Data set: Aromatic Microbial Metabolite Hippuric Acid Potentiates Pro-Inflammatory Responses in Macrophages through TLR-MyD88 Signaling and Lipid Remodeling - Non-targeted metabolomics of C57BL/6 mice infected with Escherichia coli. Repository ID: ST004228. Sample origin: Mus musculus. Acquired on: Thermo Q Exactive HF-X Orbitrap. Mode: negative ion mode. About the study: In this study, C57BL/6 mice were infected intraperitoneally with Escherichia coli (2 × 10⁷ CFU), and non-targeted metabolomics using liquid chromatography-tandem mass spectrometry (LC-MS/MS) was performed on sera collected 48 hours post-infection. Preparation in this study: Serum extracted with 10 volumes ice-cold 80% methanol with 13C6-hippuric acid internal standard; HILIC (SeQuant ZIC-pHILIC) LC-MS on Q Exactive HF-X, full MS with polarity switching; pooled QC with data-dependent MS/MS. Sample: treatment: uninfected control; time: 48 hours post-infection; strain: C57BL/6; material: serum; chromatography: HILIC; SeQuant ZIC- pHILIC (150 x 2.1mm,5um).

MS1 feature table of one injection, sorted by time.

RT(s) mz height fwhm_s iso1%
535 189.088 7.7e5 7 -
535 282.033 6.6e5 10 -
535 379.069 4.7e5 8 -
535 169.098 4.2e5 21 -
535 397.080 4.0e5 9 -
535 118.980 2.6e5 13 -
535 549.057 2.6e5 6 -
535 117.929 2.5e5 19 -
535 371.083 2.3e5 13 -
535 304.027 2.2e5 6 -
535 261.064 2.1e5 7 -
537 75.009 1.0e6 8 -
537 438.985 6.5e5 7 19
537 291.049 3.8e5 6 -
537 187.109 3.7e5 8 -
537 110.985 2.5e5 10 -
538 209.030 1.4e6 15 6
538 281.978 3.3e5 6 -
538 297.972 2.3e5 8 -
538 86.000 2.2e5 15 -
539 194.906 2.0e6 9 -
539 166.018 1.5e6 8 -
539 172.958 7.9e5 10 -
539 158.952 4.0e5 9 -
539 272.883 3.2e5 8 -
539 390.982 2.4e5 8 -
539 377.002 2.3e5 8 -
540 276.063 3.1e5 7 -
540 239.065 2.6e5 8 -
541 217.083 2.2e6 9 7
541 91.022 2.1e6 10 -
541 121.029 1.4e6 9 -
541 286.003 9.7e5 11 11
541 473.542 3.7e5 9 90
541 99.045 3.1e5 15 -
542 84.009 3.2e6 48 -
542 319.027 1.9e6 10 -
542 306.077 1.6e6 28 11
542 710.818 1.1e6 10 68
542 167.044 9.7e5 17 -
542 324.094 8.9e5 9 -
542 167.021 6.4e5 4 -
542 175.025 6.1e5 19 -
542 157.051 3.5e5 11 -
542 397.004 2.4e5 6 -
542 292.059 2.3e5 9 -
543 93.035 3.6e6 19 -
543 188.056 2.8e6 4 -
543 356.150 9.6e5 11 14
543 76.970 9.5e5 16 -
543 145.076 4.8e5 11 -
544 152.060 1.4e6 3 -
544 147.043 1.0e6 3 -
544 340.067 9.7e5 11 16
544 459.170 4.4e5 9 21
544 481.164 4.1e5 8 -
544 165.019 2.7e5 140 -
546 291.131 4.0e6 8 11
546 96.970 1.8e6 11 -
546 101.072 8.3e5 9 -
546 115.921 3.5e5 13 -
546 347.051 2.8e5 9 -
547 188.056 4.1e6 7 7
547 102.056 3.7e6 4 -
547 493.120 9.5e5 9 16
547 263.009 9.0e5 9 -
547 125.036 4.6e5 10 -
547 107.025 4.2e5 9 -
547 329.087 3.3e5 9 -
547 423.001 2.4e5 10 -
547 109.041 2.2e5 10 -
548 151.062 1.8e6 4 -
548 124.040 1.1e6 30 -
548 134.049 3.0e5 4 -
548 98.025 2.2e5 56 -
549 327.013 2.8e5 11 -
549 131.001 2.7e5 9 -
549 141.019 2.1e5 34 -
550 174.957 2.4e6 12 -
550 314.097 1.7e6 9 10
550 348.035 3.8e5 9 -
550 129.032 3.5e5 6 -
550 336.079 3.1e5 7 -
550 660.294 2.7e5 10 56
550 245.013 2.5e5 11 -
551 107.066 4.9e5 10 -
551 188.104 4.6e5 9 -
551 151.056 3.6e5 10 -
551 103.053 3.0e5 9 -
551 100.040 2.7e5 51 -
551 314.085 2.2e5 8 -
551 231.062 2.1e5 9 -
552 84.009 2.9e6 6 -
552 194.906 2.1e6 4 -
552 87.009 1.4e6 12 -
552 121.029 1.3e6 4 -
552 315.081 5.8e5 8 -
552 336.899 4.9e5 22 26
552 204.051 3.0e5 9 -
552 240.001 2.5e5 11 -
